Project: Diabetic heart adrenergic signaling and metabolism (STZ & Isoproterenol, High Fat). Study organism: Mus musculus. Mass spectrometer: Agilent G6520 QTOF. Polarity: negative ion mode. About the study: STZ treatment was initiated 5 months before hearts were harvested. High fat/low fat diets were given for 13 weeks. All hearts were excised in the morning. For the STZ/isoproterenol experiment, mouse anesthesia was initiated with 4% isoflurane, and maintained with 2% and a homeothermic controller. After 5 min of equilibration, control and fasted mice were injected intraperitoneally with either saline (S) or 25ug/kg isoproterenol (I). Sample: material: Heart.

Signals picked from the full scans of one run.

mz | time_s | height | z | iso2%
136.935 | 485 | 9.8e2 | - | -
256.191 | 485 | 9.5e2 | - | -
249.038 | 485 | 9.0e2 | - | -
291.099 | 485 | 6.9e2 | - | -
259.921 | 485 | 6.9e2 | - | -
161.010 | 485 | 6.5e2 | - | -
176.898 | 486 | 1.3e3 | - | -
465.129 | 486 | 7.5e2 | - | -
210.931 | 486 | 5.9e2 | - | -
270.172 | 487 | 5.9e2 | - | -
208.072 | 488 | 1.3e3 | - | -
116.074 | 488 | 9.4e2 | - | -
199.100 | 489 | 7.7e2 | - | -
245.049 | 489 | 6.8e2 | - | -
286.910 | 490 | 8.2e2 | - | -
199.097 | 490 | 6.6e2 | - | -
233.002 | 491 | 1.5e3 | - | -
271.101 | 492 | 1.5e3 | - | -
289.061 | 492 | 1.3e3 | - | -
180.989 | 492 | 8.5e2 | - | -
275.108 | 493 | 1.1e3 | - | -
195.907 | 493 | 9.0e2 | - | -
209.067 | 493 | 7.3e2 | - | -
673.480 | 494 | 9.2e2 | - | -
230.988 | 494 | 7.7e2 | - | -
380.976 | 494 | 7.0e2 | - | -
131.071 | 497 | 8.5e2 | - | -
129.057 | 497 | 8.3e2 | - | -
102.979 | 497 | 6.7e2 | - | -
381.091 | 498 | 1.6e3 | - | -
280.986 | 498 | 7.8e2 | - | -
256.239 | 498 | 6.1e2 | - | -
235.002 | 499 | 9.6e2 | - | -
325.031 | 501 | 1.0e3 | - | -
285.100 | 502 | 1.3e3 | - | -
280.149 | 502 | 9.1e2 | - | -
225.149 | 503 | 1.5e3 | - | -
302.132 | 503 | 7.5e2 | - | -
102.977 | 504 | 8.5e2 | - | -
156.952 | 504 | 6.2e2 | - | -
199.805 | 505 | 6.3e2 | - | -
193.056 | 506 | 8.5e2 | - | -
198.954 | 506 | 8.2e2 | - | -
234.997 | 507 | 6.3e2 | - | -
256.235 | 508 | 7.5e2 | - | -
284.269 | 509 | 6.0e2 | - | -
637.216 | 511 | 6.0e2 | - | -
938.995 | 512 | 7.7e2 | - | -
406.161 | 513 | 1.1e3 | - | -
111.001 | 513 | 8.5e2 | - | -
959.974 | 514 | 1.6e3 | - | -
389.306 | 514 | 7.3e2 | - | -
443.131 | 515 | 1.1e3 | - | -
180.993 | 515 | 7.1e2 | - | -
571.495 | 515 | 6.0e2 | - | -
247.051 | 516 | 1.5e3 | - | -
599.234 | 516 | 6.9e2 | - | -
392.290 | 517 | 9.5e2 | - | -
230.989 | 518 | 8.0e2 | - | -
288.886 | 518 | 7.0e2 | - | -
234.999 | 518 | 6.6e2 | - | -
204.915 | 518 | 6.3e2 | - | -
261.055 | 518 | 6.3e2 | - | -
443.135 | 520 | 1.4e3 | - | -
193.054 | 520 | 6.6e2 | - | -
260.844 | 523 | 6.4e2 | - | -
241.217 | 523 | 6.4e2 | - | -
177.040 | 524 | 1.0e3 | - | -
673.481 | 524 | 7.8e2 | - | -
230.985 | 526 | 9.3e2 | - | -
346.851 | 526 | 5.9e2 | - | -
844.611 | 527 | 6.5e2 | - | -
258.917 | 529 | 8.7e2 | - | -
194.907 | 530 | 9.9e2 | - | -
180.997 | 530 | 8.4e2 | - | -
194.934 | 530 | 7.8e2 | - | -
691.975 | 530 | 7.0e2 | - | -
271.101 | 533 | 1.2e3 | - | -
354.861 | 533 | 6.9e2 | - | -
232.920 | 534 | 8.5e2 | - | -
257.044 | 534 | 7.5e2 | - | -
187.099 | 535 | 8.1e2 | - | -
193.055 | 536 | 6.2e2 | - | -
235.000 | 536 | 6.4e2 | - | -
300.838 | 538 | 5.9e2 | - | -
171.138 | 539 | 7.8e2 | - | -
198.960 | 540 | 1.2e3 | - | -
430.973 | 540 | 6.2e2 | - | -
230.922 | 541 | 8.9e2 | - | -
275.108 | 541 | 8.0e2 | - | -
255.029 | 541 | 7.0e2 | - | -
289.062 | 542 | 1.3e3 | - | -
146.028 | 542 | 8.9e2 | - | -
330.977 | 543 | 6.8e2 | - | -
328.894 | 544 | 6.8e2 | - | -
222.928 | 544 | 6.7e2 | - | -
571.498 | 544 | 6.7e2 | - | -
142.023 | 545 | 6.3e2 | - | -
296.848 | 546 | 9.3e2 | - | -
202.888 | 546 | 6.0e2 | - | -
136.935 | 547 | 8.0e2 | - | -
268.924 | 547 | 6.9e2 | - | -
462.770 | 547 | 6.9e2 | - | -
247.052 | 548 | 1.5e3 | - | -
260.846 | 548 | 1.3e3 | - | -
116.930 | 548 | 1.0e3 | - | -
285.101 | 549 | 1.2e3 | - | -
120.040 | 549 | 6.5e2 | - | -
394.850 | 550 | 8.4e2 | - | -
1010.003 | 550 | 6.7e2 | - | -
938.000 | 552 | 8.8e2 | - | -
556.781 | 552 | 8.6e2 | - | -
258.912 | 553 | 8.2e2 | - | -
257.047 | 553 | 7.4e2 | - | -
230.983 | 553 | 6.5e2 | - | -
1122.020 | 554 | 9.8e2 | - | -
230.922 | 555 | 8.1e2 | - | -
193.052 | 555 | 7.1e2 | - | -
528.741 | 555 | 6.5e2 | - | -
330.977 | 555 | 6.5e2 | - | -
452.812 | 556 | 1.3e3 | - | -
366.812 | 556 | 6.7e2 | - | -
506.833 | 556 | 6.0e2 | - | -
346.846 | 557 | 1.5e3 | - | -
248.840 | 557 | 7.0e2 | - | -
599.231 | 557 | 7.0e2 | - | -
248.973 | 558 | 1.2e3 | - | -
354.861 | 558 | 1.2e3 | - | -
120.038 | 558 | 8.2e2 | - | -
98.953 | 559 | 1.2e3 | - | -
420.774 | 559 | 9.4e2 | - | -
262.872 | 559 | 6.6e2 | - | -
356.802 | 559 | 6.5e2 | - | -
510.773 | 560 | 8.8e2 | - | -
247.050 | 561 | 1.4e3 | - | -
242.880 | 561 | 6.6e2 | - | -
138.943 | 562 | 1.1e3 | - | -
314.811 | 563 | 6.8e2 | - | -
82.976 | 563 | 6.1e2 | - | -
270.940 | 564 | 1.2e3 | - | -
247.055 | 564 | 1.2e3 | - | -
194.925 | 565 | 9.1e2 | - | -
230.987 | 565 | 6.5e2 | - | -
193.055 | 565 | 6.0e2 | - | -
250.836 | 566 | 9.5e2 | - | -
174.923 | 566 | 6.7e2 | - | -
136.933 | 567 | 8.6e2 | - | -
406.161 | 567 | 8.3e2 | - | -
1017.968 | 567 | 6.5e2 | - | -
444.135 | 567 | 6.0e2 | - | -
622.754 | 568 | 8.0e2 | - | -
308.850 | 568 | 6.0e2 | - | -
366.814 | 568 | 5.9e2 | - | -
468.782 | 569 | 1.6e3 | - | -
296.846 | 569 | 1.4e3 | - | -
268.925 | 569 | 9.9e2 | - | -
528.742 | 569 | 8.0e2 | - | -
604.780 | 569 | 7.8e2 | - | -
452.811 | 570 | 1.2e3 | - | -
440.861 | 571 | 1.1e3 | - | -
174.060 | 571 | 7.9e2 | - | -
466.787 | 571 | 6.7e2 | - | -
162.076 | 571 | 6.1e2 | - | -
248.973 | 572 | 1.1e3 | - | -
556.780 | 572 | 8.7e2 | - | -
262.930 | 572 | 8.3e2 | - | -
460.797 | 572 | 8.1e2 | - | -
612.794 | 572 | 7.9e2 | - | -
526.740 | 572 | 6.9e2 | - | -
516.788 | 573 | 1.3e3 | - | -
394.852 | 573 | 1.2e3 | - | -
222.930 | 573 | 1.1e3 | - | -
518.780 | 575 | 1.1e3 | - | -
275.105 | 575 | 9.4e2 | - | -
142.021 | 575 | 9.2e2 | - | -
280.982 | 575 | 7.9e2 | - | -
136.937 | 575 | 7.8e2 | - | -
506.831 | 576 | 1.1e3 | - | -
134.973 | 576 | 1.0e3 | - | -
258.917 | 576 | 7.2e2 | - | -
604.790 | 576 | 6.3e2 | - | -
470.778 | 577 | 1.5e3 | - | -
140.935 | 578 | 1.1e3 | - | -
262.925 | 578 | 8.0e2 | - | -
576.743 | 578 | 7.1e2 | - | -
111.001 | 578 | 7.0e2 | - | -
498.819 | 579 | 1.2e3 | - | -
440.862 | 579 | 9.1e2 | - | -
558.773 | 579 | 6.4e2 | - | -
564.790 | 580 | 9.0e2 | - | -
190.944 | 580 | 6.5e2 | - | -
526.749 | 580 | 6.4e2 | - | -
246.976 | 581 | 1.6e3 | - | -
424.777 | 581 | 7.1e2 | - | -
568.731 | 581 | 6.4e2 | - | -
420.776 | 582 | 1.2e3 | - | -
272.994 | 582 | 7.2e2 | - | -
844.608 | 582 | 6.4e2 | - | -
566.773 | 582 | 6.0e2 | - | -
624.740 | 582 | 5.9e2 | - | -
284.266 | 583 | 6.3e2 | - | -
510.771 | 584 | 1.1e3 | - | -
508.776 | 584 | 1.1e3 | - | -
204.914 | 584 | 9.5e2 | - | -
174.920 | 584 | 6.2e2 | - | -
546.824 | 584 | 6.2e2 | - | -
308.853 | 586 | 6.4e2 | - | -
247.049 | 587 | 1.3e3 | - | -
574.746 | 587 | 7.8e2 | - | -
262.930 | 587 | 7.8e2 | - | -
230.919 | 587 | 7.1e2 | - | -
152.939 | 588 | 1.3e3 | - | -
233.001 | 588 | 1.2e3 | - | -
242.879 | 588 | 7.9e2 | - | -
220.919 | 588 | 6.0e2 | - | -
298.842 | 589 | 1.4e3 | - | -
1017.960 | 589 | 8.1e2 | - | -
289.063 | 590 | 1.1e3 | - | -
118.970 | 590 | 9.3e2 | - | -
424.769 | 592 | 8.9e2 | - | -
202.887 | 592 | 7.8e2 | - | -
406.802 | 592 | 6.0e2 | - | -
310.879 | 592 | 5.9e2 | - | -
526.740 | 593 | 8.8e2 | - | -
711.942 | 593 | 8.7e2 | - | -
250.833 | 593 | 8.7e2 | - | -
262.869 | 593 | 6.3e2 | - | -
366.811 | 596 | 7.6e2 | - | -
528.732 | 596 | 7.3e2 | - | -
482.729 | 596 | 6.6e2 | - | -
422.773 | 597 | 1.5e3 | - | -
462.765 | 598 | 1.2e3 | - | -
464.765 | 598 | 6.5e2 | - | -
133.051 | 599 | 7.9e2 | - | -
94.981 | 599 | 6.6e2 | - | -
248.971 | 600 | 1.1e3 | - | -
538.688 | 600 | 8.2e2 | - | -
478.734 | 600 | 7.1e2 | - | -
416.758 | 600 | 6.3e2 | - | -
248.839 | 601 | 1.3e3 | - | -
586.694 | 601 | 6.2e2 | - | -
522.720 | 601 | 6.0e2 | - | -
199.806 | 602 | 8.6e2 | - | -
232.923 | 603 | 1.5e3 | - | -
132.919 | 603 | 1.2e3 | - | -
356.800 | 603 | 8.7e2 | - | -
157.121 | 603 | 6.7e2 | - | -
270.798 | 604 | 1.5e3 | - | -
162.839 | 604 | 1.4e3 | - | -
314.811 | 604 | 1.3e3 | - | -
154.881 | 604 | 8.9e2 | - | -
540.688 | 604 | 6.7e2 | - | -
266.805 | 605 | 1.3e3 | - | -
160.842 | 605 | 1.3e3 | - | -
480.732 | 605 | 1.3e3 | - | -
195.811 | 605 | 1.1e3 | - | -
208.935 | 605 | 1.0e3 | - | -
414.759 | 605 | 9.7e2 | - | -
96.922 | 605 | 7.7e2 | - | -
474.719 | 605 | 6.2e2 | - | -
252.833 | 606 | 9.3e2 | - | -
318.805 | 606 | 8.9e2 | - | -
482.727 | 607 | 6.1e2 | - | -
210.841 | 607 | 5.9e2 | - | -
194.909 | 608 | 1.4e3 | - | -
181.008 | 608 | 1.4e3 | - | -
195.813 | 608 | 1.0e3 | - | -
520.724 | 608 | 7.2e2 | - | -
470.777 | 609 | 1.1e3 | - | -
576.735 | 610 | 6.5e2 | - | -
412.819 | 611 | 1.2e3 | - | -
691.974 | 611 | 7.8e2 | - | -
518.774 | 611 | 6.8e2 | 3 | -
346.844 | 612 | 1.4e3 | - | -
452.811 | 613 | 1.1e3 | - | -
331.267 | 613 | 1.0e3 | - | -
270.943 | 613 | 9.3e2 | - | -
564.792 | 613 | 7.0e2 | - | -
246.977 | 614 | 1.0e3 | - | -
275.107 | 614 | 7.3e2 | - | -
506.833 | 614 | 6.4e2 | - | -
328.899 | 614 | 6.0e2 | - | -
450.816 | 615 | 1.1e3 | - | -
828.990 | 615 | 7.6e2 | - | -
392.857 | 616 | 1.5e3 | - | -
233.045 | 617 | 1.3e3 | - | -
136.934 | 617 | 9.1e2 | - | -
458.828 | 618 | 1.3e3 | - | -
134.973 | 618 | 9.0e2 | - | -
262.871 | 618 | 6.7e2 | - | -
406.161 | 618 | 6.0e2 | - | -
354.857 | 619 | 1.4e3 | - | -
204.917 | 619 | 1.0e3 | - | -
146.027 | 619 | 6.9e2 | - | -
460.803 | 619 | 6.8e2 | - | -
392.856 | 620 | 1.5e3 | - | -
270.940 | 620 | 9.8e2 | - | -
508.776 | 620 | 6.7e2 | - | -
346.847 | 621 | 1.4e3 | - | -
334.897 | 621 | 1.4e3 | - | -
468.782 | 622 | 9.6e2 | - | -
421.227 | 622 | 9.0e2 | - | -
394.851 | 622 | 7.0e2 | - | -
302.869 | 623 | 6.8e2 | - | -
222.933 | 624 | 1.0e3 | - | -
93.035 | 625 | 7.8e2 | - | -
118.969 | 626 | 1.0e3 | - | -
516.785 | 626 | 8.3e2 | - | -
177.040 | 626 | 7.1e2 | - | -
316.805 | 626 | 6.8e2 | - | -
404.806 | 627 | 1.1e3 | - | -
450.818 | 627 | 8.1e2 | - | -
246.976 | 628 | 1.0e3 | - | -
232.924 | 629 | 9.1e2 | - | -
296.844 | 629 | 8.8e2 | - | -
99.007 | 629 | 6.1e2 | - | -
354.860 | 630 | 1.1e3 | - | -
263.006 | 630 | 6.1e2 | - | -
289.068 | 631 | 7.7e2 | - | -
271.103 | 633 | 7.4e2 | - | -
262.871 | 633 | 6.6e2 | - | -
330.977 | 633 | 6.1e2 | - | -
316.807 | 634 | 6.0e2 | - | -
412.814 | 636 | 9.0e2 | - | -
146.029 | 636 | 6.8e2 | - | -
406.158 | 637 | 6.7e2 | - | -
116.929 | 638 | 7.5e2 | - | -
208.072 | 639 | 7.2e2 | - | -
156.956 | 640 | 9.6e2 | - | -
136.934 | 642 | 8.9e2 | - | -
233.045 | 643 | 1.1e3 | - | -
285.099 | 643 | 9.8e2 | - | -
271.097 | 643 | 7.2e2 | - | -
298.843 | 643 | 6.0e2 | - | -
325.030 | 644 | 1.1e3 | - | -
288.894 | 644 | 8.8e2 | - | -
517.027 | 644 | 6.3e2 | - | -
495.045 | 645 | 1.5e3 | - | -
222.937 | 645 | 7.1e2 | - | -
260.847 | 645 | 6.7e2 | - | -
487.277 | 647 | 6.7e2 | - | -
271.101 | 647 | 6.3e2 | - | -
249.041 | 648 | 6.8e2 | - | -
177.040 | 649 | 6.9e2 | - | -
262.872 | 649 | 6.2e2 | - | -
157.123 | 649 | 5.9e2 | - | -
181.005 | 650 | 9.1e2 | - | -
198.960 | 651 | 1.2e3 | - | -
275.106 | 651 | 9.3e2 | - | -
204.914 | 652 | 9.7e2 | - | -
828.997 | 652 | 6.6e2 | - | -
162.841 | 653 | 7.0e2 | - | -
443.135 | 655 | 1.3e3 | - | -
274.053 | 656 | 1.0e3 | - | -
271.102 | 656 | 7.4e2 | - | -
289.065 | 656 | 7.2e2 | - | -
176.046 | 657 | 1.5e3 | - | -
248.973 | 657 | 1.1e3 | - | -
345.087 | 657 | 7.5e2 | - | -
461.281 | 658 | 6.6e2 | - | -
286.899 | 660 | 1.6e3 | - | -
1122.020 | 660 | 8.8e2 | - | -
116.928 | 660 | 7.3e2 | - | -
1017.971 | 661 | 6.9e2 | 1 | -
128.036 | 663 | 8.3e2 | - | -
406.162 | 664 | 6.5e2 | - | -
162.840 | 665 | 7.2e2 | - | -
256.854 | 666 | 1.5e3 | - | -
152.939 | 666 | 6.7e2 | - | -
283.265 | 667 | 1.6e3 | - | -
134.974 | 667 | 7.4e2 | - | -
181.005 | 669 | 8.0e2 | - | -
240.883 | 670 | 1.1e3 | - | -
116.928 | 670 | 7.3e2 | - | -
327.027 | 671 | 5.9e2 | - | -
134.971 | 672 | 6.9e2 | - | -
635.209 | 673 | 1.4e3 | 1 | -
136.933 | 674 | 1.0e3 | - | -
275.107 | 674 | 6.8e2 | - | -
102.976 | 676 | 6.5e2 | - | -
289.066 | 677 | 7.2e2 | - | -
983.991 | 678 | 1.6e3 | - | -
275.104 | 678 | 6.7e2 | - | -
711.941 | 679 | 7.8e2 | - | -
258.920 | 680 | 7.8e2 | - | -
274.052 | 681 | 1.3e3 | - | -
240.882 | 681 | 9.8e2 | - | -
249.038 | 681 | 9.8e2 | - | -
421.228 | 681 | 7.3e2 | - | -
958.240 | 682 | 9.5e2 | - | -
263.007 | 682 | 7.7e2 | - | -
286.905 | 683 | 1.2e3 | - | -
406.158 | 683 | 6.5e2 | - | -
199.805 | 685 | 7.4e2 | - | -
327.025 | 685 | 7.1e2 | - | -
248.895 | 685 | 6.1e2 | - | -
204.912 | 686 | 8.3e2 | - | -
232.998 | 688 | 8.5e2 | - | -
489.277 | 688 | 6.7e2 | - | -
636.212 | 690 | 7.9e2 | - | -
